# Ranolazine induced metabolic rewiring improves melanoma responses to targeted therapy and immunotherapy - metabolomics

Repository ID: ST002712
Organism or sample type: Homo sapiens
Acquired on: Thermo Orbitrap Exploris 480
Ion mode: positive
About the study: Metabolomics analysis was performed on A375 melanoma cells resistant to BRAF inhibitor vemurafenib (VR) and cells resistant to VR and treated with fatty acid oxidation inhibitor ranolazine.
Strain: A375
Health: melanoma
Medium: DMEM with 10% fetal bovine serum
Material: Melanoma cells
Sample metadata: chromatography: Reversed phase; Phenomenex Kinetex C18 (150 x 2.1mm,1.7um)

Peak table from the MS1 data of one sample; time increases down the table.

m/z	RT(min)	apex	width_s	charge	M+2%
183.160	2.85	4.5e4	3	-	-
165.077	2.85	4.5e4	2	-	-
234.132	2.86	8.2e5	8	-	-
808.584	2.86	7.2e5	17	1	-
647.392	2.86	2.7e5	1	1	-
188.000	2.86	2.5e5	6	-	-
685.436	2.86	1.8e5	1	1	-
828.552	2.86	1.3e5	3	-	-
572.894	2.86	1.2e5	1	2	-
796.582	2.86	1.2e5	6	-	-
726.505	2.86	7.0e4	14	-	-
766.572	2.86	7.0e4	2	-	-
779.541	2.86	6.1e4	6	-	-
451.340	2.86	5.9e4	1	-	-
854.567	2.86	5.6e4	12	-	-
758.559	2.86	5.1e4	9	-	-
585.903	2.86	5.0e4	2	-	-
235.132	2.86	1.1e5	6	-	-
255.645	2.86	1.1e5	5	2	-
233.134	2.86	6.6e4	6	-	-
67.042	2.86	5.2e4	27	-	-
523.383	2.87	3.7e5	4	1	-
357.246	2.87	7.2e4	4	-	-
378.757	2.87	2.9e5	5	2	-
795.609	2.87	5.6e4	5	1	-
748.586	2.88	8.8e4	4	1	-
745.592	2.88	7.7e4	5	-	-
776.607	2.88	4.1e4	5	-	-
683.543	2.88	4.1e5	2	1	8
724.528	2.88	3.1e5	11	1	14
792.554	2.88	2.9e5	15	1	-
523.884	2.88	2.6e5	4	-	-
239.237	2.88	2.6e5	4	1	-
748.528	2.88	2.4e5	32	1	-
807.573	2.88	1.9e5	6	-	-
774.543	2.88	1.5e5	8	1	-
810.601	2.88	1.5e5	5	-	-
795.574	2.88	1.4e5	5	2	-
746.606	2.88	1.3e5	4	-	-
812.617	2.88	1.3e5	5	-	-
